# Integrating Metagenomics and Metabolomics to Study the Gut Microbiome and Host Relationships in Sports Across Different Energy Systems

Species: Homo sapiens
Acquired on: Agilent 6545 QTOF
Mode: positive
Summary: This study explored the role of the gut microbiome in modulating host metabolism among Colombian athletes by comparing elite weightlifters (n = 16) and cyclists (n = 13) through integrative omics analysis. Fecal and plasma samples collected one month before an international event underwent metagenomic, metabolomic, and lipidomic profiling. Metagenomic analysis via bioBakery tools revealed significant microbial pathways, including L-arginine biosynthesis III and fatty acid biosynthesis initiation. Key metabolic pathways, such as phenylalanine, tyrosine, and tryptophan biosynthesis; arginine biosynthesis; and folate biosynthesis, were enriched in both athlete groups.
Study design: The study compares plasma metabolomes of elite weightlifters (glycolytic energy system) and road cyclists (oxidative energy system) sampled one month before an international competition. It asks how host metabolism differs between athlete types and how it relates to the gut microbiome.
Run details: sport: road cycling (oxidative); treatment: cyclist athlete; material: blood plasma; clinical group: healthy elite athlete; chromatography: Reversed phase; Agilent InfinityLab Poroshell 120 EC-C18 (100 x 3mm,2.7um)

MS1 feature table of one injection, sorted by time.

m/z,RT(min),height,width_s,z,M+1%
119.090,1.38,1.7e3,14,-,-
104.077,1.40,1.9e3,7,-,-
107.060,1.41,1.6e3,8,-,-
130.065,1.41,1.3e3,16,-,-
130.050,1.45,1.4e3,7,-,-
88.932,1.46,7.6e3,90,-,-
106.942,1.48,2.8e3,17,-,-
311.125,1.50,1.8e3,4,-,-
165.055,1.50,1.8e3,9,-,-
71.940,1.51,2.7e3,71,-,-
158.963,1.53,1.2e3,30,-,-
122.054,1.56,1.6e3,6,-,-
67.998,1.56,1.4e3,26,-,-
114.092,1.56,1.4e3,6,-,-
105.935,1.58,4.5e3,17,-,-
115.059,1.58,1.3e3,10,-,-
99.958,1.59,1.6e3,116,-,-
220.118,1.63,1.2e3,7,-,-
290.160,1.66,1.8e3,9,-,-
138.066,1.68,5.6e3,7,-,-
163.062,1.68,1.5e3,8,-,-
137.082,1.69,1.3e3,8,-,-
315.113,1.71,1.8e3,31,-,-
110.072,1.71,1.5e3,9,-,-
75.946,1.73,2.9e3,24,-,-
100.957,1.74,1.3e3,14,-,-
73.945,1.76,6.7e3,114,-,-
384.115,1.76,2.1e3,8,1,39
180.088,1.78,4.2e3,8,-,-
157.005,1.81,1.3e3,7,-,-
72.954,1.83,2.4e3,461,-,-
85.029,1.84,1.3e3,5,-,-
173.081,1.87,2.2e3,7,-,-
122.032,1.92,1.9e3,6,-,-
121.039,1.92,1.7e3,8,-,-
121.072,1.94,1.6e3,67,-,-
222.112,1.94,1.6e3,5,-,-
116.975,1.96,1.3e3,8,-,-
93.034,1.96,1.2e3,7,-,-
162.066,1.97,1.3e3,6,-,-
98.060,1.99,5.5e3,6,-,-
160.073,1.99,4.4e3,22,-,-
143.118,1.99,1.5e3,7,-,-
55.935,2.04,2.8e3,49,-,-
106.992,2.07,4.0e3,24,-,-
140.951,2.07,1.2e3,8,-,-
98.961,2.09,3.0e3,49,-,-
171.022,2.16,1.2e3,8,-,-
195.114,2.17,4.5e3,6,-,-
85.945,2.17,2.0e3,43,-,-
102.013,2.19,1.4e3,5,-,-
60.987,2.21,7.2e3,192,-,-
93.984,2.24,2.0e3,43,-,-
959.965,2.25,1.3e3,29,1,29
93.034,2.30,1.8e3,7,-,-
121.028,2.34,4.4e3,6,-,-
114.091,2.35,2.6e3,5,-,-
121.064,2.40,2.2e3,29,-,-
103.054,2.45,7.3e3,5,1,10
189.101,2.45,6.4e3,5,-,-
116.050,2.45,6.0e3,5,-,-
141.057,2.45,4.1e3,5,-,-
147.077,2.45,3.4e3,5,-,-
157.077,2.45,2.9e3,5,-,-
667.195,2.45,1.4e3,4,-,-
91.055,2.45,1.3e3,6,-,-
353.267,2.45,1.3e3,11,-,-
116.071,2.45,1.3e3,11,-,-
127.055,2.47,6.6e3,5,-,-
463.106,2.47,5.0e3,5,-,-
105.070,2.47,4.8e3,5,-,-
550.099,2.47,4.7e3,5,1,24
77.039,2.47,3.7e3,5,-,-
409.188,2.47,3.1e3,5,1,31
147.087,2.47,3.0e3,4,-,-
140.050,2.47,2.5e3,4,-,-
637.234,2.47,2.5e3,4,-,-
128.050,2.47,2.4e3,5,-,-
754.189,2.47,2.3e3,4,1,60
145.108,2.47,2.0e3,6,-,-
128.061,2.47,1.9e3,5,-,-
158.084,2.47,1.8e3,7,-,-
158.060,2.47,1.8e3,5,-,-
104.050,2.47,1.6e3,5,-,-
227.080,2.47,1.5e3,6,-,-
666.188,2.47,1.5e3,4,-,-
119.100,2.47,1.3e3,5,-,-
189.088,2.49,7.9e3,7,-,-
88.952,2.54,1.3e3,5,-,-
117.935,2.55,1.4e3,6,-,-
135.044,2.60,5.0e3,42,-,-
160.085,2.60,1.7e3,44,-,-
73.938,2.60,1.4e3,5,-,-
959.966,2.62,1.8e3,23,-,-
98.984,2.62,1.7e3,11,-,-
87.924,2.63,2.0e3,20,-,-
89.940,2.65,3.0e3,25,-,-
67.999,2.67,1.6e3,6,-,-
112.112,2.70,1.3e3,5,-,-
132.045,2.72,3.7e3,5,-,-
